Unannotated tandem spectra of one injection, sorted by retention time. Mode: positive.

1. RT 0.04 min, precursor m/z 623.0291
623.034 / 75%
540.011 / 100%
475.992 / 24%

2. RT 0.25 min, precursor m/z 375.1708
375.173 / 11%
220.011 / 11%
186.101 / 8%
169.948 / 10%
163.989 / 8%
158.078 / 100%
134.966 / 8%
116.078 / 34%
116.039 / 10%
83.028 / 15%

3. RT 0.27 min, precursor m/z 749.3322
749.332 / 65%
593.279 / 7%
592.278 / 37%
591.276 / 100%
574.276 / 7%
573.269 / 24%
434.206 / 5%
398.193 / 4%
158.077 / 39%
116.077 / 17%

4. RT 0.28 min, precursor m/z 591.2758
591.274 / 100%
574.267 / 8%
434.213 / 10%
235.978 / 7%
220.011 / 8%
191.992 / 9%
185.913 / 11%
179.956 / 8%
158.077 / 69%
116.077 / 33%

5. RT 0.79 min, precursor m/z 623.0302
623.032 / 100%
540.130 / 21%
540.005 / 70%
477.988 / 38%
393.966 / 30%

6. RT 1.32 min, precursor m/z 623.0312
623.035 / 100%
553.534 / 20%
540.002 / 60%
478.975 / 18%
477.984 / 33%
415.954 / 18%
393.974 / 19%
289.947 / 22%
188.075 / 17%
140.065 / 17%

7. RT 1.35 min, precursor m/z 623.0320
623.033 / 100%
540.005 / 93%
530.798 / 19%
477.979 / 39%
476.052 / 20%
415.967 / 24%
402.023 / 20%
393.970 / 48%
246.922 / 19%
121.997 / 22%

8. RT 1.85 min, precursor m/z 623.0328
623.025 / 94%
558.001 / 49%
540.000 / 100%
455.988 / 17%
413.982 / 20%
393.987 / 30%
353.017 / 20%
351.969 / 27%
286.996 / 18%
124.935 / 18%

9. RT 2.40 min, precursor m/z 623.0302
623.023 / 100%
558.107 / 21%
558.016 / 31%
540.007 / 99%
395.984 / 20%
393.959 / 27%
353.948 / 33%
205.094 / 25%
170.971 / 21%
153.056 / 24%

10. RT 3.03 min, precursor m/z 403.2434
385.251 / 19%
240.133 / 21%
201.123 / 44%
197.124 / 22%
188.070 / 29%
187.108 / 21%
173.122 / 19%
129.101 / 100%
120.081 / 24%
110.069 / 22%

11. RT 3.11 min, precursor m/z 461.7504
461.750 / 100%
454.240 / 36%
357.219 / 38%
229.120 / 49%
215.136 / 73%
201.121 / 75%
182.081 / 42%
136.073 / 100%
129.100 / 48%
84.082 / 37%

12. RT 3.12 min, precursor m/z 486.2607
260.198 / 26%
244.134 / 30%
243.135 / 100%
240.098 / 26%
215.138 / 22%
201.122 / 23%
198.128 / 24%
197.128 / 46%
159.086 / 25%
132.101 / 38%

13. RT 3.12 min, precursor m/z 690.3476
690.349 / 22%
688.384 / 18%
506.233 / 33%
435.190 / 100%
338.135 / 19%
251.108 / 39%
229.114 / 19%
185.128 / 29%
167.079 / 17%
102.050 / 22%

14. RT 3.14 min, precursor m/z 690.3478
690.343 / 14%
506.225 / 26%
436.202 / 17%
435.187 / 100%
357.173 / 16%
215.142 / 19%
185.127 / 16%
185.093 / 22%
150.054 / 16%
129.100 / 14%

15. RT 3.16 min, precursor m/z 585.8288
585.825 / 67%
526.813 / 22%
526.297 / 28%
491.259 / 19%
292.159 / 20%
270.149 / 19%
247.142 / 23%
182.079 / 18%
129.100 / 100%
84.080 / 31%

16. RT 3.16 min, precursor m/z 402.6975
350.145 / 29%
267.109 / 45%
201.120 / 42%
199.173 / 20%
173.129 / 43%
166.084 / 44%
156.071 / 20%
143.115 / 25%
120.080 / 100%
110.069 / 28%

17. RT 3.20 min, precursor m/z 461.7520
461.753 / 100%
404.238 / 23%
371.217 / 23%
357.219 / 32%
314.671 / 28%
201.121 / 58%
182.080 / 33%
165.052 / 29%
136.074 / 58%
129.097 / 21%

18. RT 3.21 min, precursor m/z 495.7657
493.202 / 48%
465.213 / 44%
446.249 / 32%
410.713 / 100%
399.233 / 46%
331.171 / 72%
197.130 / 42%
171.109 / 50%
129.101 / 47%
120.080 / 34%

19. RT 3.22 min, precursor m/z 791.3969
791.397 / 19%
789.398 / 14%
506.233 / 16%
436.195 / 16%
435.189 / 100%
417.176 / 12%
357.214 / 13%
286.176 / 46%
215.136 / 10%
173.093 / 15%

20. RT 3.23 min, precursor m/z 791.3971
791.392 / 34%
506.229 / 28%
454.265 / 8%
437.209 / 7%
437.174 / 9%
436.198 / 16%
435.190 / 100%
399.172 / 8%
357.211 / 21%
286.182 / 18%

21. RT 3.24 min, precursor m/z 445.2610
297.151 / 37%
245.188 / 46%
230.157 / 38%
229.154 / 100%
229.116 / 45%
215.137 / 60%
201.122 / 57%
187.104 / 37%
132.099 / 33%
129.102 / 68%

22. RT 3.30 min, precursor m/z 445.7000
416.179 / 53%
324.143 / 62%
229.153 / 70%
202.081 / 88%
201.122 / 55%
170.057 / 62%
159.089 / 90%
136.074 / 51%
120.078 / 100%
86.092 / 53%

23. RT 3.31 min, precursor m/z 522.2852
350.166 / 14%
295.158 / 12%
279.137 / 20%
245.123 / 12%
203.101 / 100%
185.127 / 19%
182.080 / 14%
171.111 / 14%
136.074 / 27%
120.079 / 43%

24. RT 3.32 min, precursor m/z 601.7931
599.349 / 17%
598.331 / 18%
528.270 / 18%
488.253 / 21%
486.260 / 21%
362.196 / 18%
359.118 / 18%
229.154 / 35%
203.102 / 100%
129.100 / 28%

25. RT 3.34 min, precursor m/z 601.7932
601.786 / 10%
599.341 / 14%
397.200 / 9%
342.146 / 9%
229.155 / 21%
228.133 / 10%
215.135 / 9%
204.102 / 11%
203.102 / 100%
201.123 / 15%

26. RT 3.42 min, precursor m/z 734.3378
734.333 / 100%
731.388 / 9%
730.392 / 8%
714.362 / 6%
671.277 / 7%
527.314 / 7%
415.250 / 7%
404.753 / 6%
258.137 / 7%
129.100 / 13%

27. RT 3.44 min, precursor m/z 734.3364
734.340 / 100%
716.358 / 4%
702.845 / 4%
686.310 / 4%
573.278 / 6%
385.206 / 4%
294.185 / 6%
244.133 / 4%
226.115 / 4%
129.099 / 12%

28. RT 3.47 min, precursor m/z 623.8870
623.884 / 65%
622.353 / 8%
622.323 / 7%
622.028 / 100%
428.220 / 6%
229.114 / 7%
215.140 / 10%
200.138 / 6%
156.073 / 9%
129.102 / 9%

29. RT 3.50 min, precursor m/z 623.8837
623.886 / 18%
622.030 / 100%
621.775 / 5%
621.319 / 5%
346.134 / 7%
263.138 / 5%
229.156 / 5%
229.119 / 5%
213.081 / 5%
187.143 / 5%

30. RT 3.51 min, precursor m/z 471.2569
471.261 / 15%
451.230 / 23%
439.269 / 23%
389.728 / 31%
331.187 / 17%
246.136 / 21%
201.122 / 19%
136.075 / 100%
124.087 / 31%
86.094 / 19%

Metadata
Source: Homo sapiens
Acquired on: maXis
Study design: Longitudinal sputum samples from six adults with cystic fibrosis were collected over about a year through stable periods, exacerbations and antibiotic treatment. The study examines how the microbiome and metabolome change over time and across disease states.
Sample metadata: extract: ethyl acetate and methanol; clinical group: cystic fibrosis; material: sputum; method: Bruker maXis Impact II, C18 reversed-phase LC-MS/MS
Project: Longitudinal CF Sputum Samples
